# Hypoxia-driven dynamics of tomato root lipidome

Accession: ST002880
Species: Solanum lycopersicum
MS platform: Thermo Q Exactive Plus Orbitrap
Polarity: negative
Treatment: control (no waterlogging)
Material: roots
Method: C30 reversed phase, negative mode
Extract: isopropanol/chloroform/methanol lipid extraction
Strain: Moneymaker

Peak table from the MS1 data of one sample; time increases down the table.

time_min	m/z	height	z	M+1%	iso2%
1.03	393.1773	1.0e5	-	-	-
1.03	122.0233	1.0e5	-	-	-
1.03	299.1862	9.3e4	-	-	-
1.03	331.1042	8.9e4	-	-	-
1.03	311.1501	8.8e4	-	-	-
1.03	323.1501	7.3e4	-	-	-
1.03	275.1501	7.2e4	-	-	-
1.03	128.0339	6.9e4	-	-	-
1.06	483.2450	4.8e5	-	-	-
1.06	229.1440	3.3e5	-	-	-
1.06	251.0172	2.6e5	-	-	-
1.06	303.1449	2.1e5	-	-	-
1.06	199.1331	1.5e5	-	-	-
1.06	135.0438	1.2e5	-	-	-
1.06	317.1604	1.2e5	-	-	-
1.06	259.1549	8.6e4	-	-	-
1.06	273.1707	8.5e4	-	-	-
1.06	267.0873	8.4e4	-	-	-
1.06	639.3753	7.7e4	-	-	-
1.06	197.1174	6.5e4	-	-	-
1.08	152.0341	2.7e5	-	-	-
1.08	185.1174	1.7e5	-	-	-
1.08	316.0254	1.5e5	-	-	-
1.08	271.0281	1.5e5	-	-	-
1.08	135.0286	1.4e5	-	-	-
1.08	682.3014	1.0e5	-	-	-
1.08	269.1757	1.0e5	-	-	-
1.08	491.1922	8.0e4	-	-	-
1.08	247.9384	7.5e4	-	-	-
1.11	193.0861	4.6e5	-	-	-
1.11	315.1813	1.8e5	-	-	-
1.11	239.0712	1.5e5	-	-	-
1.11	423.1635	1.3e5	-	-	-
1.11	213.1489	1.1e5	-	-	-
1.11	321.0072	1.1e5	-	-	-
1.11	285.2070	9.3e4	-	-	-
1.11	245.9405	8.0e4	-	-	-
1.14	220.1460	4.8e5	1	9	-
1.14	243.1599	2.9e5	-	-	-
1.14	392.0933	2.8e5	-	-	-
1.14	295.1549	2.6e5	-	-	-
1.14	329.1522	2.2e5	-	-	-
1.14	299.1499	1.7e5	-	-	-
1.14	209.1540	1.1e5	-	-	-
1.14	296.1502	1.0e5	-	-	-
1.14	381.1529	9.5e4	-	-	-
1.14	318.1920	9.4e4	-	-	-
1.14	345.1555	9.3e4	-	-	-
1.14	211.1333	9.1e4	-	-	-
1.14	329.1968	7.5e4	-	-	-
1.16	333.1354	5.0e5	-	-	-
1.16	201.1488	3.1e5	-	-	-
1.16	387.2861	2.5e5	-	-	-
1.16	195.1382	2.1e5	-	-	-
1.16	325.1657	2.1e5	-	-	-
1.16	349.1090	2.0e5	-	-	-
1.16	207.1384	2.0e5	-	-	-
1.16	257.1755	1.8e5	-	-	-
1.16	313.2383	1.7e5	-	-	-
1.16	141.0908	1.7e5	-	-	-
1.16	331.1762	1.6e5	-	-	-
1.16	571.2548	1.5e5	-	-	-
1.16	435.2232	1.4e5	-	-	-
1.16	223.1697	1.3e5	-	-	-
1.16	457.2228	1.3e5	-	-	-
1.16	399.2020	1.3e5	-	-	-
1.16	225.1491	1.3e5	-	-	-
1.16	355.2127	1.2e5	-	-	-
1.16	330.1640	1.1e5	-	-	-
1.16	428.0694	1.1e5	-	-	-
1.16	265.1791	1.0e5	-	-	-
1.16	283.1913	9.7e4	-	-	-
1.16	249.1492	8.6e4	-	-	-
1.16	209.1177	8.2e4	-	-	-
1.16	307.1914	8.1e4	-	-	-
1.16	242.1475	7.3e4	-	-	-
1.16	287.1863	6.9e4	-	-	-
1.19	297.1530	5.1e5	-	-	-
1.19	255.8222	3.0e5	-	-	-
1.19	153.8673	3.0e5	-	-	-
1.19	194.0814	2.9e5	-	-	-
1.19	329.1605	2.8e5	-	-	-
1.19	122.8968	2.8e5	-	-	-
1.19	242.0819	2.6e5	-	-	-
1.19	413.0783	2.5e5	-	-	-
1.19	414.0759	2.2e5	1	43	-
1.19	297.7332	2.2e5	-	-	-
1.19	543.3388	1.9e5	-	-	-
1.19	155.8644	1.8e5	-	-	-
1.19	571.3672	1.5e5	-	-	-
1.19	456.0139	1.4e5	-	-	-
1.19	454.0169	1.4e5	-	-	-
1.19	234.8193	1.2e5	-	-	-
1.19	271.1913	1.1e5	-	-	-
1.19	418.0406	1.0e5	-	-	-
1.19	169.8330	1.0e5	-	-	-
1.19	281.1756	7.0e4	-	-	-
1.22	319.8170	5.1e5	1	19	-
1.22	165.8362	4.3e5	-	-	-
1.22	163.8391	4.2e5	-	-	-
1.22	313.1656	3.6e5	1	17	-
1.22	205.8390	3.3e5	-	-	-
1.22	265.2910	2.3e5	-	-	-
1.22	169.8624	2.2e5	-	-	-
1.22	179.8913	2.0e5	-	-	-
1.22	215.1646	1.6e5	-	-	-
1.22	172.8290	1.3e5	-	-	-
1.22	473.2904	8.8e4	-	-	-
1.22	533.3135	7.4e4	-	-	-
1.22	135.9011	7.0e4	-	-	-
1.24	135.8935	3.8e5	-	-	-
1.24	293.8694	3.6e5	1	18	34
1.24	170.8322	2.2e5	-	-	-
1.24	255.1601	2.1e5	1	20	-
1.24	369.1530	2.0e5	-	-	-
1.24	132.8988	1.7e5	-	-	-
1.24	357.2282	1.5e5	-	-	-
1.24	314.7658	1.3e5	-	-	-
1.24	163.8962	1.1e5	-	-	-
1.24	243.0325	1.0e5	-	-	-
1.24	150.8883	9.0e4	-	-	-
1.24	329.8455	7.7e4	-	-	-
1.24	181.8885	7.2e4	-	-	-
1.24	445.8201	6.8e4	-	-	-
1.24	115.9140	6.6e4	-	-	-
1.24	293.1395	6.1e4	-	-	-
1.27	394.1868	3.2e5	1	28	-
1.27	554.1695	2.9e5	1	33	-
1.27	237.1493	2.3e5	1	17	-
1.27	277.8743	1.6e5	-	-	-
1.27	168.8351	1.4e5	-	-	-
1.27	137.8905	1.4e5	-	-	-
1.27	660.3420	1.4e5	1	53	-
1.27	443.8228	1.3e5	-	-	-
1.27	552.0755	8.2e4	-	-	-
1.27	288.0308	7.6e4	-	-	-
1.30	350.0461	3.8e5	1	20	-
1.30	305.0485	2.8e5	1	11	-
1.30	112.9800	8.3e4	-	-	-
1.30	278.0252	8.3e4	-	-	-
1.30	293.1008	7.2e4	-	-	-
1.32	113.0235	1.0e5	-	-	-
1.32	279.1638	9.4e4	-	-	-
1.32	115.9150	9.1e4	-	-	-
1.32	115.9605	8.7e4	-	-	-
1.32	258.0566	8.4e4	-	-	-
1.38	265.0047	1.4e5	-	-	-
1.40	421.2265	3.5e5	-	-	-
1.40	265.0112	1.7e5	-	-	-
1.40	265.2880	1.6e5	-	-	-
1.40	524.0479	1.1e5	1	33	-
1.40	265.1287	1.0e5	-	-	-
1.40	401.8807	1.0e5	1	40	-
1.40	115.8798	9.3e4	-	-	-
1.40	464.0233	7.5e4	1	45	-
1.43	410.0707	8.6e4	-	-	-
1.46	257.0485	4.5e5	1	8	-
1.46	302.0462	4.4e5	1	15	-
1.46	101.9399	2.4e5	-	-	-
1.46	299.7760	1.2e5	-	-	-
1.46	287.9034	8.6e4	-	-	-
1.48	100.9244	4.0e5	-	-	-
1.48	416.0235	8.5e4	-	-	-
1.51	115.9592	1.3e5	-	-	-
1.51	116.9676	6.2e4	-	-	-
1.54	130.9276	3.8e5	-	-	-
1.54	146.9264	2.4e5	1	12	-
1.54	134.9205	2.3e5	-	-	-
1.54	359.2074	1.4e5	-	-	-
1.54	144.9161	1.4e5	-	-	-
1.54	158.9674	1.1e5	-	-	-
1.54	217.8533	1.1e5	-	-	-
1.54	128.9272	9.5e4	-	-	-
1.54	144.9270	8.1e4	-	-	-
1.56	160.9172	4.7e5	-	-	-
1.56	351.0904	3.9e5	1	21	-
1.56	562.3147	3.3e5	-	-	-
1.56	271.0642	2.1e5	1	11	-
1.56	274.8956	1.8e5	1	21	-
1.56	160.9343	1.7e5	-	-	-
1.56	115.9150	1.6e5	-	-	-
1.56	293.2120	1.2e5	-	-	-
1.56	118.9350	9.7e4	-	-	-
1.56	148.9378	8.3e4	-	-	-
1.56	277.1445	6.7e4	-	-	-
1.56	271.2278	6.6e4	-	-	-
1.59	397.2262	7.5e4	-	-	-
1.61	131.9143	4.5e5	1	13	-
1.61	196.9210	1.2e5	-	-	-
1.61	229.1804	7.5e4	-	-	-
1.61	116.9314	7.4e4	-	-	-
1.64	221.1541	4.8e5	1	15	-
1.64	309.1741	2.7e5	-	-	-
1.64	316.0617	2.0e5	1	18	-
1.64	115.9235	1.7e5	-	-	-
1.64	115.8785	1.7e5	-	-	-
1.64	198.8635	1.1e5	-	-	-
1.64	118.9313	9.2e4	-	-	-
1.64	228.8533	9.2e4	-	-	-
1.64	158.9897	8.8e4	-	-	-
1.64	563.3179	8.6e4	-	-	-
1.64	115.9248	7.6e4	-	-	-
1.64	442.1076	7.5e4	-	-	-
1.64	361.1667	6.6e4	-	-	-
1.64	242.9054	6.3e4	-	-	-
1.67	146.9206	4.9e5	-	-	-
1.67	325.1841	4.7e5	1	21	-
1.67	233.1542	4.2e5	-	-	-
1.67	216.8531	4.0e5	-	-	-
1.67	474.2623	3.8e5	1	24	-
1.67	256.9061	3.3e5	-	-	-
1.67	393.1043	2.5e5	-	-	-
1.67	101.9226	1.6e5	-	-	-
1.67	158.9676	1.3e5	-	-	-
1.67	158.9085	1.1e5	-	-	-
1.67	295.2278	1.1e5	-	-	-
1.67	249.1493	1.0e5	-	-	-
1.67	315.2538	9.5e4	1	29	-
1.67	587.3650	9.2e4	-	-	-
1.67	279.1633	9.2e4	-	-	-
1.67	112.9800	8.8e4	-	-	-
1.67	146.9377	7.9e4	-	-	-
1.67	202.8565	6.7e4	-	-	-
1.67	415.3176	6.4e4	-	-	-
1.69	102.9304	1.8e5	-	-	-
1.69	293.3402	8.3e4	-	-	-
1.69	116.8854	6.1e4	-	-	-
1.72	291.1603	1.5e5	1	25	-
1.72	144.9781	1.1e5	-	-	-
1.72	159.0388	9.2e4	-	-	-
1.74	260.8988	1.6e5	-	-	-
1.74	234.1577	6.7e4	-	-	-
1.76	215.8453	1.4e5	-	-	-
1.76	144.8663	1.3e5	-	-	-
1.76	297.1706	1.2e5	1	25	-
1.76	158.9100	1.1e5	-	-	-
1.76	194.9291	1.1e5	-	-	-
1.76	158.9688	1.0e5	-	-	-
1.76	595.2887	6.5e4	-	-	-
1.76	161.9174	6.4e4	-	-	-
1.78	158.9812	1.2e5	-	-	-
1.78	112.9452	9.1e4	-	-	-
1.78	158.9802	8.8e4	-	-	-
1.78	151.9877	7.6e4	-	-	-
1.80	115.9157	1.3e5	-	-	-
1.80	115.8799	1.1e5	-	-	-
1.80	159.0403	8.7e4	-	-	-
1.82	147.9199	1.6e5	-	-	-
1.82	115.9155	1.6e5	-	-	-
1.82	134.9263	9.9e4	-	-	-
1.82	158.9897	8.0e4	-	-	-
1.82	193.9304	7.8e4	-	-	-
1.84	353.2002	1.5e5	1	19	-
1.84	112.9460	7.4e4	-	-	-
1.86	115.9602	1.4e5	-	-	-
1.86	116.9236	8.1e4	-	-	-
1.87	115.9149	1.5e5	-	-	-
1.87	422.2297	7.6e4	-	-	-
1.87	112.9802	7.6e4	-	-	-
1.87	113.0237	6.9e4	-	-	-
1.93	201.8582	2.3e5	-	-	-
1.93	148.9176	1.5e5	-	-	-
1.93	507.2724	8.4e4	-	-	-
1.99	383.1863	1.3e5	-	-	-
2.02	418.8759	2.5e5	1	35	7
2.02	401.8806	1.2e5	1	35	-
2.02	287.9035	1.2e5	-	-	-
2.02	201.8486	7.8e4	-	-	-
2.02	116.9236	7.7e4	-	-	-
2.02	358.8258	6.2e4	1	33	-
2.04	197.8557	1.3e5	-	-	-
2.04	442.1075	7.5e4	1	37	-
2.04	441.1096	7.3e4	-	-	-
2.04	293.0187	7.1e4	-	-	-
2.05	101.9399	3.0e5	-	-	-
2.05	190.9203	2.5e5	-	-	-
2.05	415.8811	1.1e5	-	-	-
2.05	587.3653	9.2e4	1	26	-
2.05	293.1928	8.1e4	-	-	-
2.07	100.9244	4.9e5	-	-	-
2.07	301.9038	1.6e5	1	15	-
2.07	293.8696	1.6e5	-	-	-
2.07	144.9281	1.5e5	-	-	-
2.07	526.3145	1.3e5	1	30	-
2.07	146.9301	1.1e5	-	-	-
2.07	277.8745	7.0e4	-	-	-
2.07	295.8666	6.9e4	-	-	-
2.07	191.9243	6.4e4	-	-	-
2.10	200.8508	2.9e5	-	-	-
2.10	115.8795	1.1e5	-	-	-
2.13	438.2624	1.3e5	1	26	-
2.13	337.2055	7.5e4	-	-	-
2.16	115.9152	1.2e5	-	-	-
2.18	144.9163	1.3e5	-	-	-
2.18	144.9172	9.7e4	-	-	-
2.19	100.9244	3.5e5	-	-	-
2.19	115.9591	1.0e5	-	-	-
2.19	144.9778	1.0e5	-	-	-
2.19	191.9187	7.5e4	-	-	-
2.22	250.1446	1.6e5	-	-	-
2.24	115.8784	1.0e5	-	-	-
2.24	144.8651	9.9e4	-	-	-
2.24	289.8464	8.2e4	-	-	-
2.24	115.9607	7.8e4	-	-	-
2.25	571.2885	2.3e5	1	33	9
2.26	335.9120	1.4e5	-	-	-
2.27	100.9244	4.2e5	-	-	-
2.28	257.9083	4.6e5	-	-	-
2.28	131.9143	3.9e5	-	-	-
2.28	190.9273	2.6e5	-	-	-
2.28	231.9312	2.5e5	-	-	-
2.28	235.9256	1.7e5	-	-	-
2.28	213.9179	1.4e5	-	-	-
2.28	371.8855	1.1e5	1	24	-
2.31	117.9349	4.9e5	-	-	-
2.33	117.9176	4.7e5	-	-	-
2.33	134.8933	4.6e5	-	-	-
2.33	100.9244	3.5e5	-	-	-
2.33	244.8484	1.9e5	-	-	-
2.36	115.8798	9.1e4	-	-	-
2.36	214.9086	6.2e4	-	-	-
2.40	115.9158	9.5e4	-	-	-
2.40	116.9236	6.4e4	-	-	-
2.40	134.8935	4.1e5	-	-	-
2.40	113.0228	7.7e4	-	-	-
2.45	131.9143	3.4e5	-	-	-
2.45	144.9169	1.0e5	-	-	-
2.47	100.9244	3.2e5	-	-	-
2.49	319.2311	2.4e5	1	24	6
2.50	100.9244	3.5e5	-	-	-
2.50	483.2725	1.1e5	1	26	-
2.50	115.9595	1.1e5	-	-	-
2.50	116.9236	6.9e4	-	-	-
2.52	115.8798	8.9e4	-	-	-
2.52	144.8670	8.3e4	-	-	-
2.52	144.9797	7.4e4	-	-	-
2.54	339.1998	2.3e5	1	28	6
2.57	337.2054	9.0e4	1	27	-
2.61	299.0955	8.8e4	-	-	-
2.63	117.9176	4.1e5	-	-	-
2.63	144.9798	7.7e4	-	-	-
2.64	344.0931	1.6e5	1	23	-
2.64	585.3043	9.4e4	1	34	-
2.65	101.9322	3.9e5	-	-	-
2.65	115.9151	1.2e5	-	-	-
2.65	144.9164	1.2e5	-	-	-
2.65	115.8784	1.1e5	-	-	-
2.65	148.9378	8.2e4	-	-	-
2.66	187.9257	1.2e5	-	-	-
2.66	112.9801	6.4e4	-	-	-
2.71	131.9143	3.2e5	-	-	-
2.73	173.9252	3.9e5	-	-	-
2.73	566.3460	1.2e5	-	-	-
2.73	241.9132	7.7e4	-	-	-
2.75	115.9152	9.4e4	-	-	-
2.79	117.9176	4.8e5	-	-	-
2.79	101.9322	3.8e5	-	-	-
2.79	131.9143	3.2e5	-	-	-
2.79	101.9399	2.3e5	-	-	-
2.79	115.9600	1.1e5	-	-	-
2.79	144.9782	1.0e5	-	-	-
2.79	118.9313	7.7e4	-	-	-
2.79	174.9252	6.2e4	-	-	-
2.81	134.9205	1.5e5	-	-	-
2.81	144.9166	1.1e5	-	-	-
2.81	102.9304	1.1e5	-	-	-
2.83	115.9592	1.0e5	-	-	-
2.84	478.2936	6.2e4	-	-	-
2.85	381.2316	7.2e4	-	-	-
2.86	117.9176	4.3e5	-	-	-
2.86	101.9322	3.8e5	-	-	-
2.90	131.9143	3.3e5	-	-	-
2.91	114.9326	3.6e5	-	-	-
2.92	115.9150	1.2e5	-	-	-
2.93	117.9176	4.4e5	-	-	-
2.93	148.9176	1.3e5	-	-	-
2.94	572.3837	1.0e5	-	-	-
2.95	144.8666	9.4e4	-	-	-
2.96	115.9156	1.1e5	-	-	-
2.96	115.8795	1.0e5	-	-	-
2.97	100.9244	3.8e5	-	-	-
2.97	131.9142	3.7e5	-	-	-
2.99	144.9165	1.1e5	-	-	-
3.00	117.9176	4.3e5	-	-	-
3.01	115.9154	1.1e5	-	-	-
3.05	144.9793	9.0e4	-	-	-
3.05	473.2823	7.0e4	1	30	-
3.06	484.3312	2.3e5	-	-	-
3.07	466.2935	4.1e5	-	-	-
3.07	100.9244	3.6e5	-	-	-
3.07	146.9221	1.6e5	-	-	-
3.07	210.9157	1.0e5	-	-	-
3.07	115.9151	1.0e5	-	-	-
3.07	634.2666	7.6e4	1	45	-
3.07	425.2577	7.5e4	1	31	-
3.09	295.2277	1.8e5	1	24	-
3.09	115.9158	8.2e4	-	-	-
3.10	343.8519	7.8e4	-	-	-
3.12	131.9143	3.3e5	-	-	-
3.12	340.8594	1.1e5	-	-	-
